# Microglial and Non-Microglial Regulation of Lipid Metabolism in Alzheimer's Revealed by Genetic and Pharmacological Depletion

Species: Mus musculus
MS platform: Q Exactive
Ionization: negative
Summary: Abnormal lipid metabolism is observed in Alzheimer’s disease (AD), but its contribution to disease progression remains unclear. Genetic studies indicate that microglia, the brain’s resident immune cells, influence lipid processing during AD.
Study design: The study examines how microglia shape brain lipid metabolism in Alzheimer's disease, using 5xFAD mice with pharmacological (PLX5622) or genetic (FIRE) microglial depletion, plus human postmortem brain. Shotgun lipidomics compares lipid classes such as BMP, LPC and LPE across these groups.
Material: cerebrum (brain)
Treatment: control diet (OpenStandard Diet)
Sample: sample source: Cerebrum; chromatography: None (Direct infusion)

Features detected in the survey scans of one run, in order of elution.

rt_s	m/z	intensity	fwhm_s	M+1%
6	757.471	4.0e4	8	-
6	567.460	3.9e4	7	-
7	625.292	3.9e4	3	-
8	738.594	3.6e4	12	-
8	625.465	4.0e4	8	-
9	803.560	3.6e4	19	-
9	645.346	3.6e4	6	-
9	647.429	3.6e4	4	-
9	887.607	3.4e4	4	-
9	573.326	3.2e4	5	-
10	607.359	3.9e4	2	-
10	680.361	3.9e4	9	-
10	721.519	3.7e4	5	-
13	959.922	3.8e4	10	-
13	671.463	3.8e4	6	-
13	558.383	3.0e4	4	-
13	747.495	3.7e4	4	-
13	665.349	2.7e4	3	-
14	823.578	3.9e4	5	-
14	630.265	3.9e4	16	-
14	667.461	3.7e4	4	-
14	729.440	3.4e4	4	-
14	575.232	3.4e4	7	-
14	686.503	3.3e4	7	-
14	602.410	3.6e4	15	-
16	587.501	4.0e4	13	-
16	838.538	3.9e4	9	-
16	613.300	3.8e4	16	-
16	657.532	3.5e4	5	-
16	594.961	3.3e4	3	-
16	860.541	3.1e4	6	-
16	887.608	3.1e4	7	-
17	818.529	3.6e4	16	-
17	607.359	3.1e4	9	-
17	574.378	2.6e4	6	-
17	828.459	3.9e4	5	-
18	604.253	3.4e4	3	-
18	666.341	3.3e4	8	-
18	826.550	3.1e4	8	-
18	801.402	2.8e4	6	-
18	820.561	3.8e4	6	-
18	801.433	3.3e4	3	-
18	825.452	3.2e4	6	-
19	751.504	3.6e4	7	-
19	713.271	3.7e4	4	-
19	558.383	2.9e4	6	-
20	724.430	3.5e4	5	-
20	851.525	3.0e4	2	-
20	842.525	3.0e4	4	-
20	845.644	2.9e4	4	-
20	974.827	2.7e4	3	-
21	653.306	3.2e4	13	-
21	756.934	3.0e4	5	-
21	663.422	3.0e4	3	-
21	635.448	2.9e4	6	-
21	667.461	2.7e4	4	-
22	567.409	3.9e4	6	-
22	560.298	3.4e4	8	-
24	653.498	3.9e4	7	-
24	678.463	3.9e4	6	-
24	579.409	3.9e4	6	-
24	924.925	3.7e4	10	-
24	713.993	3.5e4	7	-
24	898.505	3.3e4	9	-
24	893.427	3.0e4	8	-
24	736.438	3.0e4	14	-
24	720.469	3.9e4	4	-
24	577.454	3.8e4	8	-
24	738.595	3.5e4	4	-
24	892.485	3.2e4	11	-
24	623.350	3.1e4	10	-
24	856.508	3.1e4	6	-
26	733.934	2.8e4	5	-
26	721.519	4.0e4	19	-
26	624.299	4.0e4	5	-
26	743.541	3.8e4	9	-
26	817.533	3.6e4	19	-
26	631.383	3.5e4	7	-
26	712.439	3.4e4	6	-
26	807.547	3.3e4	7	-
26	862.554	3.2e4	6	-
27	887.608	3.1e4	5	-
27	796.444	2.9e4	7	-
27	610.955	2.8e4	8	-
28	825.452	3.6e4	7	-
28	842.526	3.4e4	5	-
28	574.378	3.2e4	5	-
28	784.484	3.1e4	8	-
28	690.462	2.9e4	5	-
28	558.383	2.7e4	5	-
28	681.354	2.7e4	7	-
28	682.475	2.6e4	5	-
28	731.237	2.3e4	5	-
28	769.390	3.9e4	5	-
28	892.615	3.8e4	3	-
28	607.359	3.4e4	5	-
28	766.394	3.1e4	12	-
28	680.361	3.1e4	5	-
28	575.372	2.7e4	6	-
28	563.333	2.5e4	5	-
28	793.504	2.2e4	6	-
28	851.429	2.1e4	3	-
28	868.947	1.7e4	7	-
29	694.356	4.0e4	5	-
29	663.424	2.7e4	5	-
29	666.342	2.5e4	6	-
29	559.377	2.5e4	5	-
29	552.191	2.3e4	7	-
29	862.651	3.9e4	7	-
29	740.425	3.7e4	3	-
29	827.516	3.4e4	4	-
29	651.385	3.1e4	5	-
29	848.635	2.9e4	7	-
29	820.560	2.9e4	9	-
29	901.541	2.8e4	5	-
29	835.623	2.8e4	5	-
29	646.436	2.7e4	5	-
29	771.529	2.6e4	4	-
29	705.432	2.6e4	4	-
29	893.443	2.3e4	4	-
29	780.948	2.2e4	3	-
29	595.231	1.9e4	3	-
30	954.924	2.8e4	3	-
30	920.921	2.7e4	3	-
31	602.410	3.5e4	5	-
31	860.635	3.3e4	6	-
31	865.563	3.1e4	5	-
31	603.403	3.0e4	7	-
31	749.478	2.6e4	3	-
31	731.522	2.4e4	3	-
31	667.321	2.4e4	3	-
31	714.369	2.4e4	4	-
31	842.545	2.2e4	4	-
31	788.521	2.2e4	3	-
31	552.270	2.0e4	2	-
31	605.246	1.9e4	3	-
31	971.764	1.8e4	3	-
31	869.563	1.6e4	3	-
31	669.345	1.5e4	4	-
31	861.604	1.3e4	3	-
31	556.315	2.1e4	5	-
32	618.964	9.8e3	2	-
33	724.429	1.5e4	2	-
35	724.430	3.6e4	2	-
35	765.525	3.6e4	4	-
35	734.939	2.1e4	2	-
36	821.537	3.9e4	7	-
36	669.456	3.9e4	3	-
36	634.335	3.9e4	6	-
36	806.544	3.7e4	4	45
36	593.448	3.6e4	4	-
36	802.557	3.6e4	3	-
36	700.525	3.6e4	7	-
36	628.369	3.6e4	7	-
36	660.446	3.5e4	4	-
36	886.603	3.5e4	4	-
36	744.553	3.5e4	4	-
36	607.359	3.5e4	4	-
36	735.477	3.5e4	4	84
36	716.520	3.5e4	12	-
36	717.938	3.5e4	4	-
36	728.558	3.4e4	7	-
36	991.913	3.4e4	4	-
36	773.551	3.3e4	4	-
36	776.434	3.3e4	4	-
36	758.531	3.3e4	4	-
36	860.589	3.3e4	4	-
36	558.953	3.2e4	3	-
36	700.937	3.2e4	4	-
36	586.494	3.1e4	7	-
36	941.918	3.0e4	5	-
36	773.491	3.0e4	4	71
36	845.643	3.0e4	7	-
36	713.270	2.9e4	7	-
36	814.559	2.9e4	4	-
36	708.935	2.9e4	4	-
36	731.237	2.9e4	3	-
36	726.438	2.8e4	4	-
36	748.985	2.8e4	4	127
36	859.930	2.8e4	9	-
36	800.541	2.8e4	4	-
36	772.483	2.7e4	12	-
36	793.434	2.7e4	5	-
36	933.920	2.7e4	3	-
36	736.438	2.6e4	4	-
36	627.451	2.6e4	3	-
36	650.940	2.6e4	6	-
36	830.532	2.6e4	3	-
36	769.389	2.5e4	5	-
36	741.940	2.5e4	4	-
36	892.530	2.5e4	5	-
36	812.578	2.5e4	4	-
36	699.494	2.4e4	4	-
36	571.347	2.4e4	4	-
36	926.424	2.3e4	7	-
36	705.433	2.3e4	15	-
36	836.575	2.2e4	3	-
36	793.504	2.2e4	7	-
36	585.362	2.2e4	4	-
36	909.423	2.2e4	7	81
36	876.620	2.2e4	14	-
36	580.961	2.2e4	4	73
36	575.372	2.2e4	5	-
36	647.347	2.2e4	2	-
36	749.478	2.1e4	8	-
36	895.334	2.1e4	3	-
36	605.246	1.8e4	6	-
36	624.951	1.8e4	15	-
36	557.331	1.7e4	5	-
36	695.359	1.7e4	15	-
36	595.231	1.7e4	14	-
36	983.916	1.5e4	5	-
36	876.932	1.5e4	5	-
36	750.934	3.5e4	4	-
36	826.431	3.2e4	4	-
36	608.951	2.8e4	4	-
36	817.932	2.8e4	3	-
36	760.484	2.7e4	4	103
36	800.930	2.7e4	12	-
36	796.512	2.4e4	4	-
36	846.526	2.4e4	3	-
36	684.942	2.3e4	4	-
36	809.430	2.2e4	5	74
36	601.513	2.1e4	5	-
36	861.546	2.1e4	7	-
36	658.442	2.1e4	9	128
36	695.260	2.0e4	7	-
36	956.920	2.0e4	12	-
36	641.474	1.9e4	4	-
36	577.453	1.9e4	12	-
36	962.970	1.9e4	8	-
36	552.271	1.7e4	14	-
36	661.544	1.5e4	8	-
36	601.950	1.5e4	15	-
37	611.283	3.8e4	7	-
37	634.946	3.7e4	4	-
37	724.483	3.6e4	4	109
37	957.785	3.4e4	5	-
37	639.297	3.1e4	7	-
37	691.525	3.1e4	4	-
37	718.464	2.9e4	4	57
37	563.333	2.9e4	7	-
37	723.494	2.8e4	4	-
37	788.972	2.8e4	4	-
37	797.530	2.8e4	4	-
37	790.936	2.7e4	4	-
37	767.935	2.7e4	4	-
37	924.924	2.7e4	4	-
37	653.305	2.6e4	15	-
37	893.443	2.5e4	8	-
37	649.277	2.5e4	5	-
37	769.500	2.5e4	6	-
37	681.354	2.4e4	3	-
37	856.927	2.4e4	4	-
37	667.321	2.4e4	16	-
37	587.305	2.3e4	15	-
37	833.927	2.2e4	3	-
37	680.955	2.2e4	4	-
37	959.419	2.1e4	5	-
37	892.615	2.1e4	5	-
37	659.536	2.1e4	4	-
37	774.935	2.0e4	14	-
37	695.411	2.0e4	4	-
37	600.944	1.7e4	4	-
37	577.439	1.7e4	16	-
37	669.346	1.5e4	4	-
37	820.930	1.5e4	9	-
37	907.530	1.4e4	4	-
37	743.439	3.7e4	4	-
37	824.571	2.4e4	8	-
37	783.930	1.8e4	4	-
40	957.920	1.5e4	5	-
40	729.560	1.1e4	5	-
40	713.491	1.8e4	4	-
40	766.311	1.6e4	20	-
40	781.531	1.6e4	5	-
40	844.529	1.6e4	8	-
40	868.948	1.4e4	4	-
40	602.507	1.1e4	5	-
40	765.431	1.1e4	3	-
41	867.928	1.3e4	7	-
42	734.938	1.4e4	4	-
42	692.529	1.4e4	5	-
42	911.557	1.2e4	4	-
43	723.514	2.3e4	10	-
43	670.956	1.4e4	14	-
43	610.955	1.3e4	10	-
43	585.451	1.1e4	3	-
44	800.497	1.3e4	12	-
44	870.556	1.0e4	9	-
44	783.930	2.0e4	5	-
44	747.476	2.0e4	9	-
44	974.915	2.0e4	7	-
44	976.420	1.8e4	12	-
44	713.993	1.7e4	7	-
44	575.955	1.7e4	8	-
44	822.540	1.6e4	16	-
44	846.525	1.5e4	6	-
44	801.545	1.4e4	9	-
44	668.444	1.4e4	4	-
44	773.568	1.3e4	8	-
44	710.947	1.1e4	9	-
44	659.446	1.1e4	8	-
44	936.838	1.1e4	4	-
45	724.483	3.4e4	2	-
45	691.943	3.0e4	5	-
45	676.440	2.9e4	5	-
45	726.942	2.9e4	3	-
45	836.615	2.4e4	6	-
45	780.528	2.3e4	15	-
45	876.427	2.3e4	6	-
45	828.509	1.8e4	10	-
45	699.494	1.8e4	8	-
45	609.452	1.7e4	4	-
45	772.985	1.7e4	3	-
45	563.369	1.7e4	6	-
45	725.451	1.6e4	7	-
45	784.483	1.4e4	6	-
45	844.604	1.4e4	7	-
45	794.947	1.3e4	5	-
45	787.565	1.3e4	7	-
45	751.503	1.2e4	5	-
45	765.431	1.1e4	4	-
45	796.558	1.4e4	6	-
45	759.432	1.4e4	5	-
45	950.920	1.3e4	5	-
45	733.233	1.3e4	4	-
46	634.959	1.0e4	3	-
47	849.638	1.3e4	4	-
47	907.924	1.1e4	5	-
47	707.450	1.0e4	7	-
48	618.964	2.6e4	23	-
48	836.574	1.8e4	8	-
48	754.572	1.7e4	7	-
48	602.507	1.5e4	3	-
48	784.503	1.5e4	6	-
48	874.928	1.3e4	6	-
48	924.923	1.3e4	4	-
48	853.843	1.1e4	3	-
48	762.518	1.1e4	9	-
48	742.379	1.0e4	3	-
48	684.955	1.1e4	6	-
50	964.864	8.8e3	3	-
51	734.953	1.2e4	4	-
51	602.969	1.1e4	6	-
51	594.288	1.1e4	4	-
51	620.959	1.0e4	3	-
51	783.929	1.0e4	3	-
51	570.962	9.8e3	4	-
51	797.562	9.7e3	4	-
51	634.958	8.6e3	4	-
53	909.926	1.3e4	6	-
53	641.946	4.0e4	2	-
53	784.546	3.8e4	3	65
53	750.498	3.8e4	3	71
53	567.948	3.7e4	3	-
53	809.934	3.6e4	3	-
53	602.316	3.6e4	3	-
53	736.484	3.5e4	3	-
53	693.442	3.4e4	4	-
53	739.001	3.4e4	2	85
53	691.943	3.4e4	3	-
53	760.985	3.3e4	2	116
53	826.431	3.3e4	2	-
53	863.562	3.3e4	3	40
53	879.603	3.1e4	3	-
53	812.538	3.0e4	4	-
53	860.635	3.0e4	5	74
53	808.510	2.9e4	3	-
53	845.643	2.9e4	3	-
53	724.483	2.9e4	3	114
53	788.521	2.8e4	3	-
53	773.993	2.6e4	3	-
53	651.385	2.5e4	3	-
53	802.557	2.5e4	3	-
53	909.423	2.5e4	3	-
53	748.484	2.5e4	3	-
53	680.361	2.5e4	3	-
53	800.930	2.4e4	19	-
53	769.500	2.2e4	3	-
53	680.954	2.2e4	3	-
53	892.615	2.1e4	3	-
53	627.451	2.1e4	4	-
53	718.463	2.1e4	3	-
53	817.932	2.1e4	4	-
53	959.420	1.8e4	5	-
53	760.439	1.8e4	15	-
53	990.921	1.7e4	3	-
53	839.503	1.6e4	5	-
53	577.453	1.6e4	7	-
53	723.475	1.6e4	5	94
53	992.416	1.5e4	4	-
53	565.436	1.4e4	5	-
53	794.565	1.3e4	8	-
53	625.318	1.2e4	3	-
53	820.929	1.2e4	8	-
53	767.516	1.1e4	7	-
54	765.524	2.8e4	4	-
54	859.426	2.3e4	6	-
54	663.424	1.7e4	3	-
